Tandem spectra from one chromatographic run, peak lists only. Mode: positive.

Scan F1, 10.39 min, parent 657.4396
(46.913 12%)
(63.934 12%)
(163.025 11%)
(183.086 11%)
(253.069 11%)
(277.073 15%)
(285.244 45%)
(301.131 11%)
(307.157 11%)
(335.161 11%)
(337.181 61%)
(338.185 28%)
(339.183 18%)
(339.215 13%)
(340.082 12%)
(340.195 13%)
(355.192 100%)
(356.154 12%)
(356.194 39%)
(357.197 15%)
(357.227 19%)
(359.152 11%)
(371.187 12%)
(393.211 11%)
(463.368 12%)
(640.431 18%)
(655.443 13%)
(657.437 13%)

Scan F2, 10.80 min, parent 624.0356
(309.944 2%)
(351.959 4%)
(373.968 2%)
(393.972 5%)
(413.977 4%)
(415.973 3%)
(475.991 3%)
(477.992 7%)
(540.007 15%)
(541.003 2%)
(558.017 6%)
(622.030 100%)
(622.120 2%)
(624.035 3%)

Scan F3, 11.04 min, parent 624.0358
(290.928 2%)
(393.970 4%)
(455.987 2%)
(475.990 4%)
(477.987 6%)
(540.005 13%)
(558.015 5%)
(622.029 100%)
(624.031 4%)

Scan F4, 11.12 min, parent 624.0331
(290.925 2%)
(351.953 3%)
(353.953 2%)
(393.969 4%)
(413.973 2%)
(455.986 3%)
(475.990 5%)
(477.988 6%)
(540.005 14%)
(541.005 3%)
(558.013 6%)
(622.029 100%)
(624.032 3%)

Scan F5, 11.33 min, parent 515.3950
(95.083 12%)
(112.028 100%)
(113.035 12%)
(114.950 9%)
(130.999 31%)
(167.027 9%)
(207.118 9%)
(223.048 64%)
(227.043 9%)
(231.143 74%)
(232.148 10%)
(233.142 10%)
(240.141 12%)
(271.250 10%)
(295.197 11%)
(295.209 30%)
(298.818 14%)
(313.204 13%)
(331.212 29%)
(332.223 18%)
(350.262 30%)
(350.757 33%)
(351.265 11%)
(351.760 10%)
(352.794 9%)
(370.238 9%)
(387.236 19%)
(405.249 11%)

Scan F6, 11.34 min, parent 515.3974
(103.026 8%)
(112.028 100%)
(121.032 15%)
(131.001 27%)
(149.012 11%)
(165.054 8%)
(167.027 11%)
(184.077 8%)
(223.053 32%)
(224.055 7%)
(231.142 86%)
(232.142 7%)
(239.253 8%)
(265.167 7%)
(295.196 30%)
(297.209 7%)
(313.210 28%)
(314.213 8%)
(322.337 9%)
(324.943 7%)
(331.214 27%)
(350.259 62%)
(350.760 13%)
(351.258 7%)
(351.772 8%)
(386.105 9%)
(387.242 15%)
(388.237 9%)

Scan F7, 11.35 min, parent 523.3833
(146.971 26%)
(164.987 17%)
(168.978 16%)
(184.072 15%)
(190.992 14%)
(202.997 14%)
(208.995 18%)
(210.996 16%)
(234.993 22%)
(239.021 27%)
(239.134 20%)
(239.231 21%)
(241.019 43%)
(243.017 20%)
(244.023 13%)
(295.188 15%)
(311.167 17%)
(313.275 22%)
(327.165 14%)
(329.175 15%)
(331.175 12%)
(331.218 14%)
(403.214 100%)
(404.218 17%)
(405.213 49%)
(459.233 13%)
(460.250 13%)
(461.235 20%)

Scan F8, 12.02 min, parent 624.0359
(289.939 2%)
(292.926 2%)
(329.954 2%)
(393.975 4%)
(413.973 2%)
(415.967 2%)
(455.987 4%)
(475.993 4%)
(477.991 5%)
(540.004 11%)
(558.015 6%)
(559.024 2%)
(622.031 100%)
(624.031 3%)

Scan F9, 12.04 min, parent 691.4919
(105.107 8%)
(140.067 8%)
(165.090 8%)
(255.939 8%)
(267.096 9%)
(285.138 9%)
(292.312 8%)
(298.282 8%)
(327.230 11%)
(339.229 9%)
(344.326 8%)
(352.985 8%)
(367.254 8%)
(369.211 8%)
(373.263 9%)
(377.256 9%)
(381.122 10%)
(394.280 8%)
(414.104 8%)
(433.243 9%)
(438.925 8%)
(461.658 8%)
(473.288 8%)
(489.278 9%)
(522.155 9%)
(537.164 8%)
(569.802 8%)
(691.497 100%)

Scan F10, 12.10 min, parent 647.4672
(149.091 8%)
(165.100 8%)
(170.025 8%)
(193.026 8%)
(197.940 9%)
(200.099 10%)
(225.064 8%)
(242.841 8%)
(249.217 9%)
(281.217 9%)
(301.140 12%)
(321.236 8%)
(339.225 9%)
(340.005 9%)
(343.102 8%)
(343.225 11%)
(347.264 9%)
(349.260 11%)
(351.276 8%)
(412.189 9%)
(433.143 8%)
(442.171 8%)
(482.844 11%)
(492.170 8%)
(494.020 9%)
(541.008 8%)
(564.636 9%)
(647.469 100%)

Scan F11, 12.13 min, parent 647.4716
(51.948 14%)
(133.085 12%)
(146.118 11%)
(158.967 12%)
(159.092 16%)
(201.002 13%)
(238.180 12%)
(301.139 11%)
(311.986 12%)
(321.236 12%)
(335.250 16%)
(335.854 12%)
(337.109 12%)
(360.206 12%)
(360.267 12%)
(361.131 11%)
(366.233 11%)
(367.284 12%)
(369.210 11%)
(384.237 13%)
(384.938 17%)
(404.053 11%)
(408.011 14%)
(463.238 12%)
(476.970 15%)
(513.308 19%)
(609.098 11%)
(647.471 100%)

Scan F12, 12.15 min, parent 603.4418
(135.087 9%)
(150.002 11%)
(158.011 10%)
(158.962 10%)
(159.120 11%)
(169.044 9%)
(171.009 8%)
(177.166 8%)
(178.086 9%)
(213.129 9%)
(279.018 9%)
(279.155 10%)
(302.143 9%)
(313.691 9%)
(317.898 13%)
(328.850 8%)
(335.068 9%)
(338.223 9%)
(344.141 9%)
(349.264 11%)
(395.150 10%)
(412.956 8%)
(420.927 9%)
(434.700 10%)
(451.250 10%)
(566.414 8%)
(594.146 11%)
(603.442 100%)

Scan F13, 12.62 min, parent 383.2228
(100.076 11%)
(109.102 14%)
(114.090 9%)
(126.107 8%)
(137.134 8%)
(142.128 11%)
(149.129 12%)
(156.137 14%)
(168.997 8%)
(175.046 9%)
(178.991 8%)
(180.989 9%)
(214.245 12%)
(215.258 9%)
(226.074 9%)
(241.233 9%)
(254.298 8%)
(265.261 9%)
(283.077 8%)
(294.102 10%)
(297.349 9%)
(303.313 11%)
(304.240 8%)
(338.333 16%)
(339.341 11%)
(381.033 8%)
(381.292 14%)
(383.223 100%)

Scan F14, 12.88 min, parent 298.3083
(73.968 15%)
(91.054 9%)
(107.085 10%)
(109.100 9%)
(131.009 13%)
(131.980 11%)
(133.974 10%)
(139.109 11%)
(145.108 11%)
(147.074 10%)
(155.069 12%)
(157.101 9%)
(159.115 17%)
(165.080 10%)
(180.174 9%)
(185.927 10%)
(187.872 10%)
(196.124 11%)
(199.074 9%)
(203.184 10%)
(205.096 9%)
(205.192 9%)
(237.142 10%)
(246.897 10%)
(253.171 10%)
(254.977 12%)
(280.209 10%)
(298.307 100%)

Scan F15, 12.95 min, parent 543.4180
(122.953 7%)
(187.075 9%)
(197.051 7%)
(219.049 9%)
(226.956 8%)
(274.014 6%)
(301.139 7%)
(310.930 9%)
(312.956 7%)
(326.209 7%)
(327.232 8%)
(329.189 9%)
(337.273 8%)
(350.200 8%)
(366.218 7%)
(375.951 8%)
(379.285 8%)
(421.817 8%)
(442.179 7%)
(485.438 8%)
(495.178 9%)
(504.761 7%)
(510.094 9%)
(540.302 7%)
(541.087 7%)
(541.305 8%)
(541.416 8%)
(543.424 100%)

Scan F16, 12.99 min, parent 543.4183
(181.069 7%)
(184.066 9%)
(211.082 8%)
(218.182 9%)
(245.033 9%)
(251.126 10%)
(256.133 9%)
(264.840 8%)
(265.047 10%)
(271.968 10%)
(284.192 10%)
(288.170 7%)
(301.135 9%)
(308.098 9%)
(308.129 10%)
(308.234 7%)
(329.835 8%)
(342.777 9%)
(353.788 8%)
(412.827 8%)
(422.115 8%)
(424.193 9%)
(429.849 9%)
(451.432 9%)
(499.363 8%)
(528.264 8%)
(541.374 9%)
(543.422 100%)

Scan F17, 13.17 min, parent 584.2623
(118.983 3%)
(149.057 3%)
(153.078 4%)
(161.044 3%)
(199.088 3%)
(210.130 3%)
(212.086 3%)
(224.107 6%)
(225.101 4%)
(239.058 3%)
(255.158 3%)
(269.106 5%)
(269.135 6%)
(271.106 5%)
(271.137 4%)
(284.112 5%)
(286.131 11%)
(287.133 6%)
(297.114 4%)
(299.138 100%)
(300.140 14%)
(301.134 3%)
(301.159 5%)
(329.167 3%)
(542.244 3%)
(567.228 4%)
(576.378 3%)
(582.232 4%)

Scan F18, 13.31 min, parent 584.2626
(79.933 6%)
(100.853 6%)
(132.984 6%)
(174.119 7%)
(190.897 6%)
(190.933 8%)
(197.934 6%)
(198.127 6%)
(209.080 6%)
(211.087 9%)
(217.026 6%)
(227.118 6%)
(271.118 6%)
(286.130 21%)
(297.118 11%)
(299.139 100%)
(300.138 17%)
(300.177 7%)
(301.148 7%)
(302.133 6%)
(325.173 9%)
(329.207 6%)
(330.160 7%)
(344.182 7%)
(363.989 7%)
(470.270 6%)
(545.317 8%)
(582.325 6%)

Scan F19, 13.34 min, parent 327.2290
(102.091 8%)
(109.068 8%)
(111.116 9%)
(130.122 8%)
(158.157 9%)
(169.085 9%)
(173.095 8%)
(179.102 9%)
(185.878 8%)
(186.217 10%)
(189.177 7%)
(198.027 9%)
(201.014 8%)
(210.877 8%)
(215.890 17%)
(222.107 8%)
(223.778 8%)
(225.990 8%)
(233.901 9%)
(234.897 9%)
(241.897 8%)
(259.911 9%)
(265.248 7%)
(284.297 46%)
(285.294 14%)
(325.213 22%)
(325.307 7%)
(327.228 100%)

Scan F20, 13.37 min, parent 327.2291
(101.079 10%)
(103.074 8%)
(114.093 8%)
(115.963 13%)
(117.957 8%)
(123.116 9%)
(125.098 8%)
(136.979 9%)
(143.087 9%)
(159.073 8%)
(165.115 13%)
(194.870 10%)
(215.888 24%)
(220.869 10%)
(222.101 9%)
(222.863 15%)
(232.874 9%)
(233.897 8%)
(238.107 8%)
(249.261 8%)
(256.269 11%)
(257.274 9%)
(271.002 10%)
(284.292 34%)
(285.289 13%)
(297.103 8%)
(325.214 18%)
(327.229 100%)

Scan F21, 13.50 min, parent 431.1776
(149.127 8%)
(164.096 7%)
(165.093 8%)
(184.882 7%)
(186.111 10%)
(187.149 10%)
(191.002 9%)
(192.066 8%)
(199.040 10%)
(203.020 7%)
(210.208 8%)
(214.996 8%)
(215.136 8%)
(219.873 7%)
(243.173 9%)
(300.807 9%)
(301.187 8%)
(303.170 9%)
(309.131 8%)
(321.132 10%)
(325.151 9%)
(335.968 8%)
(372.146 8%)
(383.252 9%)
(389.331 8%)
(415.158 16%)
(416.185 8%)
(431.177 100%)

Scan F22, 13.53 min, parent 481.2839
(119.956 7%)
(133.083 6%)
(144.095 6%)
(158.079 7%)
(169.192 6%)
(239.062 8%)
(265.196 6%)
(269.920 6%)
(275.147 6%)
(290.249 7%)
(297.236 7%)
(302.997 7%)
(316.210 6%)
(316.836 7%)
(325.159 6%)
(354.802 7%)
(357.184 6%)
(379.243 6%)
(389.229 7%)
(423.354 6%)
(437.336 6%)
(439.017 7%)
(439.350 6%)
(464.152 7%)
(479.262 6%)
(479.332 7%)
(479.405 6%)
(481.284 100%)

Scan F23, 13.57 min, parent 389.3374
(100.112 9%)
(117.977 7%)
(118.048 10%)
(135.962 8%)
(144.941 7%)
(149.023 100%)
(150.027 7%)
(155.015 7%)
(163.109 8%)
(179.039 7%)
(183.078 6%)
(191.117 8%)
(214.085 6%)
(216.038 6%)
(223.065 10%)
(232.873 8%)
(238.251 8%)
(249.158 7%)
(287.139 6%)
(297.171 7%)
(307.174 8%)
(335.181 8%)
(336.197 6%)
(343.132 6%)
(343.178 8%)
(344.230 7%)
(355.211 9%)
(389.337 22%)

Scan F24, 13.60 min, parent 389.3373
(139.147 12%)
(149.023 100%)
(150.025 18%)
(154.069 11%)
(156.061 15%)
(169.104 12%)
(184.887 11%)
(189.010 12%)
(192.050 10%)
(193.060 13%)
(201.054 11%)
(205.130 14%)
(209.877 10%)
(232.133 10%)
(235.199 10%)
(243.151 11%)
(271.202 12%)
(314.209 12%)
(319.144 10%)
(320.061 12%)
(332.168 13%)
(340.090 13%)
(345.199 13%)
(346.313 12%)
(356.283 13%)
(373.144 11%)
(387.263 13%)
(389.336 41%)

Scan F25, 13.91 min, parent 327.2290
(140.053 7%)
(149.067 6%)
(174.988 6%)
(186.216 10%)
(189.136 8%)
(192.870 7%)
(207.128 10%)
(209.227 7%)
(216.898 7%)
(219.989 6%)
(220.872 7%)
(228.891 13%)
(230.867 7%)
(233.109 7%)
(233.897 8%)
(235.025 7%)
(235.902 6%)
(238.874 7%)
(243.167 8%)
(243.882 11%)
(245.040 7%)
(261.893 9%)
(265.912 7%)
(279.900 7%)
(285.294 7%)
(302.171 7%)
(325.213 17%)
(327.230 100%)

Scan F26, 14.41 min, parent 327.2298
(51.046 7%)
(115.964 8%)
(117.962 18%)
(124.093 8%)
(143.007 9%)
(157.997 8%)
(158.963 10%)
(186.221 9%)
(196.869 8%)
(202.860 10%)
(209.106 8%)
(210.893 14%)
(215.886 10%)
(220.870 9%)
(222.868 10%)
(228.892 10%)
(238.876 12%)
(240.881 11%)
(241.879 7%)
(243.142 8%)
(243.884 12%)
(246.883 8%)
(256.264 7%)
(262.900 8%)
(263.879 8%)
(279.910 8%)
(325.213 38%)
(327.230 100%)

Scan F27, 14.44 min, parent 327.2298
(115.964 14%)
(119.104 8%)
(130.950 9%)
(149.028 8%)
(152.833 12%)
(158.207 8%)
(158.964 13%)
(165.112 11%)
(174.872 8%)
(187.875 8%)
(201.892 8%)
(210.886 11%)
(212.887 10%)
(215.893 16%)
(219.173 9%)
(220.872 10%)
(233.904 11%)
(238.877 19%)
(240.869 12%)
(243.880 13%)
(245.877 11%)
(253.897 10%)
(261.895 10%)
(263.892 8%)
(265.887 11%)
(285.229 8%)
(325.225 15%)
(327.229 100%)

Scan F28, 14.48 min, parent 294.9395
(97.962 11%)
(107.085 11%)
(109.103 15%)
(115.965 82%)
(116.972 10%)
(117.960 100%)
(119.968 18%)
(121.951 11%)
(123.123 12%)
(125.962 11%)
(133.980 19%)
(135.972 24%)
(148.040 12%)
(150.924 16%)
(155.092 13%)
(160.035 11%)
(172.074 15%)
(192.878 11%)
(211.946 10%)
(215.939 11%)
(219.108 11%)
(223.116 13%)
(229.959 10%)
(230.127 16%)
(269.197 11%)
(279.169 11%)
(293.183 12%)
(293.207 10%)

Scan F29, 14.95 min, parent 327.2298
(92.984 6%)
(115.963 7%)
(158.963 10%)
(159.005 6%)
(160.005 6%)
(160.042 6%)
(174.993 6%)
(186.233 8%)
(192.872 10%)
(199.024 6%)
(210.884 14%)
(212.878 7%)
(215.888 20%)
(217.890 8%)
(220.872 17%)
(233.899 20%)
(234.905 6%)
(235.891 21%)
(235.916 8%)
(238.138 6%)
(240.875 7%)
(243.887 16%)
(244.886 9%)
(253.156 7%)
(261.118 7%)
(262.897 8%)
(325.176 7%)
(327.231 100%)

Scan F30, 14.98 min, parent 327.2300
(104.016 12%)
(115.964 12%)
(117.977 11%)
(162.985 12%)
(173.100 11%)
(186.877 10%)
(192.871 12%)
(193.873 14%)
(194.875 24%)
(202.871 13%)
(215.893 28%)
(217.885 20%)
(220.872 16%)
(222.864 16%)
(224.866 13%)
(230.866 21%)
(233.896 24%)
(234.899 13%)
(238.880 11%)
(243.895 23%)
(244.889 17%)
(256.881 14%)
(261.892 12%)
(264.143 11%)
(283.173 12%)
(288.235 11%)
(325.211 11%)
(327.229 100%)

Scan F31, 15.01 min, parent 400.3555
(102.097 13%)
(116.966 12%)
(118.976 13%)
(159.020 12%)
(169.099 17%)
(172.131 12%)
(173.137 12%)
(174.983 11%)
(185.044 12%)
(186.909 11%)
(198.064 11%)
(203.015 11%)
(244.148 12%)
(269.976 15%)
(283.256 12%)
(309.129 13%)
(309.185 11%)
(322.017 11%)
(334.022 13%)
(343.209 12%)
(355.256 13%)
(357.204 11%)
(370.313 11%)
(373.967 11%)
(375.186 11%)
(382.328 11%)
(398.220 12%)
(400.357 100%)

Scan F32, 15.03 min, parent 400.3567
(116.055 15%)
(129.064 11%)
(145.107 11%)
(149.060 11%)
(154.946 13%)
(168.980 11%)
(171.985 13%)
(172.135 27%)
(175.005 11%)
(175.037 12%)
(193.162 11%)
(199.122 14%)
(233.077 20%)
(241.200 10%)
(252.151 11%)
(267.159 12%)
(284.263 13%)
(299.146 11%)
(309.176 17%)
(311.949 11%)
(319.169 12%)
(329.215 12%)
(332.926 11%)
(343.222 13%)
(351.848 12%)
(386.341 11%)
(396.812 11%)
(400.355 100%)

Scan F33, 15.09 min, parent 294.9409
(114.089 6%)
(115.964 100%)
(117.960 97%)
(118.963 11%)
(119.954 19%)
(125.140 6%)
(133.973 7%)
(135.970 6%)
(142.969 6%)
(145.955 6%)
(184.199 6%)
(185.093 12%)
(185.977 8%)
(188.991 6%)
(196.971 7%)
(213.939 14%)
(221.096 6%)
(229.959 8%)
(231.956 10%)
(247.971 9%)
(249.959 6%)
(250.258 6%)
(251.962 6%)
(252.091 8%)
(252.969 6%)
(259.130 7%)
(279.112 6%)
(293.185 12%)

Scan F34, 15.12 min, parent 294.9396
(73.104 11%)
(115.964 85%)
(116.962 9%)
(117.959 100%)
(118.963 10%)
(119.956 29%)
(121.950 15%)
(123.094 9%)
(126.970 9%)
(133.978 11%)
(135.967 14%)
(144.093 9%)
(154.998 11%)
(157.987 17%)
(158.014 10%)
(170.101 9%)
(182.042 9%)
(185.968 16%)
(195.957 9%)
(210.984 9%)
(211.951 24%)
(213.940 17%)
(215.081 11%)
(229.959 26%)
(231.951 20%)
(247.971 34%)
(278.137 9%)
(279.162 9%)

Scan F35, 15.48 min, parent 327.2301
(98.960 6%)
(116.967 7%)
(158.965 7%)
(161.994 8%)
(186.223 7%)
(192.872 14%)
(194.868 10%)
(210.884 10%)
(215.892 12%)
(216.893 8%)
(217.887 6%)
(220.869 20%)
(222.872 10%)
(228.897 17%)
(230.871 12%)
(233.899 19%)
(238.871 10%)
(243.888 13%)
(245.879 10%)
(253.903 9%)
(256.882 9%)
(258.881 15%)
(261.894 19%)
(268.235 7%)
(282.126 8%)
(285.233 8%)
(325.213 10%)
(327.230 100%)

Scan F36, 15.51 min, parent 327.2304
(120.144 8%)
(126.965 8%)
(129.967 10%)
(158.966 10%)
(174.862 15%)
(182.949 7%)
(192.872 10%)
(210.884 10%)
(212.878 10%)
(215.889 9%)
(216.894 11%)
(217.884 10%)
(217.909 12%)
(220.868 14%)
(221.872 12%)
(233.902 28%)
(234.898 9%)
(235.899 11%)
(240.872 10%)
(243.881 14%)
(246.881 12%)
(251.919 10%)
(256.886 9%)
(261.894 17%)
(263.891 12%)
(281.088 8%)
(325.215 10%)
(327.228 100%)

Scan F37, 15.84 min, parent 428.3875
(123.116 8%)
(127.037 8%)
(138.154 8%)
(141.882 7%)
(155.085 7%)
(158.964 7%)
(182.990 7%)
(184.898 8%)
(188.989 7%)
(215.035 8%)
(226.948 8%)
(243.071 10%)
(244.171 7%)
(251.104 8%)
(254.996 7%)
(255.054 7%)
(272.094 9%)
(289.211 8%)
(293.210 9%)
(294.942 8%)
(295.098 8%)
(301.136 7%)
(327.232 11%)
(339.171 7%)
(359.163 9%)
(373.179 7%)
(381.217 8%)
(428.390 100%)

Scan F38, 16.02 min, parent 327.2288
(115.964 13%)
(130.956 8%)
(153.024 8%)
(158.962 10%)
(159.121 8%)
(167.006 8%)
(174.870 9%)
(192.874 10%)
(194.869 13%)
(202.853 8%)
(202.878 12%)
(210.882 13%)
(217.917 9%)
(220.866 11%)
(222.858 10%)
(228.898 13%)
(230.873 12%)
(232.869 9%)
(233.902 17%)
(238.879 14%)
(240.877 13%)
(243.880 18%)
(253.901 14%)
(261.897 17%)
(263.886 10%)
(279.933 8%)
(325.212 19%)
(327.230 100%)

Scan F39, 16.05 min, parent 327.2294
(98.963 12%)
(115.963 12%)
(116.970 15%)
(126.967 10%)
(158.968 14%)
(171.030 9%)
(186.232 10%)
(192.874 17%)
(194.862 8%)
(215.889 11%)
(217.884 11%)
(220.868 12%)
(222.870 15%)
(228.890 13%)
(230.870 14%)
(232.852 12%)
(233.896 17%)
(235.893 18%)
(238.879 14%)
(243.884 16%)
(248.893 9%)
(253.902 8%)
(256.881 10%)
(261.896 14%)
(263.881 8%)
(282.209 10%)
(325.208 25%)
(327.230 100%)

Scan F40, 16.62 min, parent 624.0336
(269.936 2%)
(331.953 2%)
(393.970 4%)
(395.962 2%)
(413.978 2%)
(455.984 3%)
(475.992 4%)
(477.990 6%)
(540.006 12%)
(541.007 2%)
(558.014 6%)
(622.028 100%)
(624.032 3%)

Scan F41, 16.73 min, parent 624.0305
(393.968 3%)
(413.976 3%)
(455.987 5%)
(475.991 3%)
(477.989 6%)
(540.004 14%)
(541.008 2%)
(558.015 5%)
(622.029 100%)
(624.035 3%)

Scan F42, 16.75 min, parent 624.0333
(289.942 2%)
(331.952 3%)
(393.973 4%)
(413.975 3%)
(415.970 2%)
(455.987 3%)
(475.995 4%)
(477.990 6%)
(540.005 15%)
(541.008 3%)
(558.016 5%)
(622.029 100%)
(624.031 3%)

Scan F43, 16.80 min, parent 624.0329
(393.972 4%)
(413.975 2%)
(415.970 3%)
(455.986 3%)
(475.993 4%)
(477.988 5%)
(540.005 13%)
(541.007 2%)
(558.015 7%)
(622.029 100%)
(624.030 3%)

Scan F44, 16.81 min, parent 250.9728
(96.937 13%)
(97.103 7%)
(100.995 8%)
(104.110 9%)
(108.973 8%)
(113.865 7%)
(113.966 21%)
(115.958 100%)
(116.958 9%)
(117.958 11%)
(131.976 7%)
(133.970 41%)
(147.943 7%)
(158.923 9%)
(159.971 7%)
(170.957 9%)
(175.151 9%)
(186.992 7%)
(197.931 9%)
(199.969 7%)
(201.234 7%)
(202.875 7%)
(203.847 8%)
(210.073 7%)
(210.981 7%)
(211.975 8%)
(231.836 7%)
(238.051 7%)

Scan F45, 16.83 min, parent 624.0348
(287.946 2%)
(331.950 2%)
(351.960 2%)
(393.971 3%)
(455.985 4%)
(475.992 5%)
(477.989 8%)
(540.005 16%)
(541.002 3%)
(558.014 6%)
(622.028 100%)
(624.032 3%)

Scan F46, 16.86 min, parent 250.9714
(90.901 8%)
(97.994 9%)
(98.953 9%)
(113.964 21%)
(114.960 8%)
(115.959 100%)
(116.960 12%)
(117.956 18%)
(118.002 9%)
(133.927 9%)
(133.970 13%)
(136.897 15%)
(139.992 11%)
(165.911 9%)
(167.878 9%)
(169.921 10%)
(179.050 9%)
(181.128 8%)
(190.867 8%)
(191.951 8%)
(199.876 11%)
(201.869 9%)
(203.918 9%)
(206.975 9%)
(207.081 8%)
(210.891 8%)
(224.925 9%)
(233.151 8%)

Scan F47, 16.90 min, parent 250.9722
(97.993 9%)
(98.983 8%)
(112.091 8%)
(113.963 14%)
(115.959 100%)
(116.959 9%)
(116.994 9%)
(117.960 22%)
(117.991 8%)
(124.964 8%)
(132.975 8%)
(133.967 26%)
(134.079 8%)
(147.109 8%)
(152.950 8%)
(160.882 8%)
(168.953 9%)
(182.914 8%)
(185.927 9%)
(189.040 8%)
(190.132 10%)
(204.043 8%)
(207.038 8%)
(209.088 10%)
(211.105 8%)
(223.023 8%)
(237.117 8%)
(245.905 9%)

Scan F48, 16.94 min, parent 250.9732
(58.891 11%)
(90.902 10%)
(97.992 11%)
(109.112 16%)
(113.893 9%)
(113.964 19%)
(115.959 100%)
(116.963 11%)
(119.962 14%)
(133.970 32%)
(135.119 10%)
(135.971 10%)
(137.960 18%)
(140.995 10%)
(149.915 11%)
(151.866 13%)
(152.948 10%)
(158.922 10%)
(171.034 11%)
(183.048 10%)
(183.853 9%)
(185.864 12%)
(187.006 11%)
(192.885 11%)
(193.972 10%)
(230.995 10%)
(233.148 13%)
(235.882 15%)

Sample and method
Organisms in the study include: Homo sapiens, Rattus norvegicus
MS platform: maXis
Preparation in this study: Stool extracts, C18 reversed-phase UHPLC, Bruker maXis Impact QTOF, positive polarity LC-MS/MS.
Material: stool
Method: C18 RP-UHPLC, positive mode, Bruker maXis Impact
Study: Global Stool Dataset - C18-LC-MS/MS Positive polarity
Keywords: Stool
Repository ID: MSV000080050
